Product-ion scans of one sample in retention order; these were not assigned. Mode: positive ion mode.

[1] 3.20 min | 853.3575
m/z 407.193 : 999; 408.191 : 360; 601.253 : 200; 217.081 : 177; 808.011 : 172; 241.002 : 153; 300.112 : 151; 218.095 : 146; 639.416 : 142; 853.359 : 136; 242.116 : 133; 284.121 : 125; 332.143 : 125; 428.234 : 125; 168.069 : 123; 727.277 : 121; 665.786 : 120; 775.568 : 116; 155.078 : 114; 254.113 : 114; 533.295 : 114; 503.002 : 112; 572.935 : 112; 824.881 : 112; 420.177 : 110; 500.210 : 110; 204.082 : 108; 318.132 : 108; 340.066 : 106; 774.307 : 106; 427.182 : 105; 409.192 : 101; 560.305 : 101; 227.090 : 99; 353.078 : 99; 171.059 : 97

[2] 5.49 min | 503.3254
m/z 244.166 : 999; 260.162 : 870; 261.167 : 264; 245.172 : 179; 191.921 : 147; 359.257 : 145; 197.089 : 143; 290.967 : 141; 284.949 : 137; 358.033 : 135; 242.885 : 129; 214.915 : 127; 409.001 : 121; 501.300 : 121; 118.988 : 117; 201.145 : 113; 212.155 : 113; 86.087 : 111; 244.209 : 111; 260.206 : 107; 258.937 : 103; 132.099 : 99; 358.161 : 99; 375.125 : 99; 246.178 : 97; 377.011 : 97; 290.022 : 95; 408.133 : 93; 49.912 : 87; 198.891 : 87; 280.973 : 87; 364.836 : 87; 381.024 : 87; 171.025 : 85; 352.059 : 85; 434.282 : 85

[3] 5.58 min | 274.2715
m/z 274.270 : 999; 256.262 : 341; 230.242 : 252; 257.265 : 165; 106.083 : 161; 216.112 : 135; 173.096 : 127; 199.053 : 121; 230.126 : 119; 256.155 : 118; 189.002 : 114; 82.019 : 110; 95.096 : 106; 199.086 : 104; 107.090 : 102; 229.129 : 100; 175.079 : 99; 88.070 : 97; 128.058 : 97; 197.079 : 95; 130.059 : 93; 147.062 : 93; 158.060 : 93; 128.041 : 91; 167.145 : 83; 184.066 : 83; 198.093 : 82; 189.117 : 80; 255.729 : 80; 105.061 : 78; 118.053 : 78; 89.082 : 72; 212.103 : 66; 143.071 : 64; 154.057 : 57; 265.096 : 57

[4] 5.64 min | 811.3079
m/z 425.137 : 999; 426.142 : 524; 184.075 : 173; 427.142 : 154; 427.178 : 106; 105.065 : 103; 391.023 : 94; 197.014 : 91; 132.985 : 89; 325.191 : 85; 134.998 : 81; 428.134 : 78; 162.209 : 75; 185.076 : 74; 122.065 : 70; 429.173 : 68; 221.159 : 66; 650.021 : 66; 304.960 : 63; 585.273 : 63; 492.103 : 62; 592.093 : 60; 170.202 : 59; 480.033 : 58; 425.044 : 56; 576.987 : 56; 449.932 : 55; 542.896 : 55; 648.097 : 55; 537.928 : 54; 621.864 : 54; 669.167 : 52; 508.820 : 51; 378.151 : 50; 714.813 : 50; 410.168 : 48

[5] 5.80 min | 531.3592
m/z 274.179 : 999; 258.184 : 900; 259.182 : 375; 275.189 : 313; 187.075 : 172; 273.822 : 154; 187.051 : 148; 206.124 : 141; 271.183 : 136; 117.070 : 134; 203.065 : 134; 272.176 : 132; 274.224 : 132; 260.154 : 127; 365.201 : 127; 120.077 : 123; 274.144 : 118; 403.045 : 118; 144.031 : 116; 196.969 : 116; 256.181 : 116; 343.322 : 116; 184.073 : 112; 129.053 : 110; 281.183 : 110; 412.906 : 110; 274.823 : 107; 275.077 : 107; 246.930 : 105; 270.173 : 105; 529.245 : 105; 282.950 : 101; 305.846 : 101; 231.095 : 98; 318.987 : 98; 241.077 : 96

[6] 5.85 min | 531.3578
m/z 258.182 : 999; 274.176 : 849; 275.177 : 175; 213.147 : 168; 168.033 : 157; 80.946 : 155; 184.128 : 150; 361.189 : 150; 381.203 : 144; 292.887 : 141; 397.053 : 137; 412.923 : 135; 282.899 : 130; 403.021 : 130; 259.190 : 128; 228.131 : 126; 498.945 : 126; 274.095 : 123; 492.350 : 123; 417.065 : 119; 439.139 : 119; 256.174 : 117; 273.030 : 112; 356.959 : 112; 164.927 : 110; 254.906 : 110; 120.082 : 108; 253.009 : 108; 260.206 : 108; 316.998 : 108; 367.023 : 108; 328.195 : 101; 366.920 : 101; 331.778 : 99; 340.136 : 99; 427.861 : 99

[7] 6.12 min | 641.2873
m/z 367.146 : 999; 300.110 : 659; 434.182 : 320; 233.071 : 305; 367.652 : 234; 434.684 : 137; 119.087 : 125; 278.095 : 120; 230.242 : 105; 230.134 : 103; 437.193 : 102; 254.098 : 87; 211.060 : 86; 243.087 : 81; 367.290 : 80; 369.652 : 75; 368.136 : 74; 456.326 : 74; 120.090 : 73; 175.037 : 72; 236.081 : 72; 273.069 : 71; 436.199 : 71; 423.378 : 68; 227.172 : 67; 228.119 : 66; 623.060 : 64; 368.659 : 62; 435.184 : 62; 621.453 : 61; 301.116 : 60; 369.132 : 60; 391.098 : 60; 525.192 : 60; 539.617 : 60; 454.176 : 59

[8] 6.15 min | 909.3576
m/z 437.191 : 999; 438.192 : 369; 499.162 : 232; 495.152 : 222; 496.141 : 84; 497.151 : 69; 491.123 : 61; 500.183 : 51; 468.302 : 48; 497.259 : 48; 494.333 : 47; 184.064 : 47; 356.058 : 47; 490.112 : 46; 259.056 : 44; 500.151 : 44; 331.094 : 42; 437.269 : 42; 489.144 : 42; 627.180 : 41; 185.095 : 41; 292.972 : 41; 497.769 : 41; 498.151 : 41; 517.172 : 39; 413.456 : 38; 209.152 : 38; 429.087 : 37; 493.334 : 37; 495.235 : 37; 437.282 : 35; 477.510 : 35; 480.770 : 35; 516.341 : 35; 353.654 : 35; 703.121 : 35

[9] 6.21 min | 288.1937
m/z 159.065 : 999; 184.072 : 344; 186.089 : 325; 288.192 : 286; 172.074 : 225; 214.122 : 189; 177.039 : 180; 200.097 : 161; 78.898 : 136; 188.091 : 134; 118.072 : 131; 98.974 : 127; 116.051 : 127; 121.029 : 127; 135.082 : 127; 176.066 : 127; 99.043 : 125; 102.092 : 121; 101.017 : 117; 147.074 : 115; 94.061 : 112; 187.093 : 112; 145.053 : 108; 148.893 : 108; 166.070 : 108; 198.086 : 104; 199.090 : 104; 162.049 : 102; 175.063 : 102; 84.077 : 95; 85.077 : 95; 117.068 : 95; 163.056 : 95; 157.080 : 93; 160.066 : 93; 175.084 : 89

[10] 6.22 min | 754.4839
m/z 437.191 : 999; 438.191 : 251; 439.199 : 220; 134.104 : 116; 416.217 : 112; 441.220 : 98; 594.209 : 88; 565.182 : 87; 496.922 : 86; 159.077 : 84; 176.066 : 84; 438.263 : 84; 184.069 : 83; 135.001 : 82; 600.184 : 82; 534.209 : 80; 340.363 : 76; 483.196 : 76; 440.206 : 75; 365.087 : 73; 540.014 : 69; 456.151 : 68; 606.934 : 68; 165.006 : 66; 251.159 : 66; 557.035 : 65; 640.764 : 65; 295.085 : 62; 437.283 : 62; 606.224 : 62; 82.942 : 61; 436.884 : 61; 497.099 : 61; 134.025 : 59; 207.139 : 59; 625.041 : 59

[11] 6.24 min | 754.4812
m/z 437.192 : 999; 438.193 : 293; 365.976 : 144; 521.185 : 130; 184.068 : 124; 387.063 : 122; 486.185 : 120; 203.098 : 118; 440.002 : 118; 135.077 : 116; 317.958 : 112; 95.083 : 110; 64.887 : 108; 388.950 : 108; 748.140 : 108; 244.916 : 106; 194.999 : 104; 292.900 : 104; 439.200 : 104; 660.182 : 100; 132.072 : 98; 454.175 : 98; 522.243 : 98; 168.041 : 96; 349.137 : 96; 436.942 : 96; 280.224 : 94; 336.228 : 94; 119.079 : 92; 291.239 : 92; 202.102 : 90; 412.894 : 90; 512.184 : 88; 595.018 : 88; 617.509 : 88; 627.115 : 88

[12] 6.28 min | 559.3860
m/z 272.197 : 999; 288.192 : 768; 273.199 : 412; 289.197 : 192; 335.219 : 139; 227.840 : 127; 296.970 : 123; 329.186 : 121; 233.137 : 119; 216.115 : 117; 157.175 : 113; 271.187 : 113; 330.949 : 107; 396.895 : 107; 294.184 : 104; 502.178 : 104; 180.777 : 100; 334.946 : 100; 471.163 : 100; 134.999 : 96; 275.126 : 94; 249.222 : 90; 280.874 : 90; 399.088 : 90; 441.943 : 86; 290.199 : 84; 435.186 : 84; 247.049 : 82; 270.180 : 80; 274.204 : 80; 453.189 : 80; 175.121 : 78; 272.301 : 78; 437.204 : 78; 501.190 : 78; 256.910 : 76

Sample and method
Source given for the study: Homo sapiens
MS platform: maXis
Preparation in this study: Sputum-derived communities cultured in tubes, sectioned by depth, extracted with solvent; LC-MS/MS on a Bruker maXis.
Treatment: untreated
Material: sputum culture section
Study: 3D WinCF Tubes
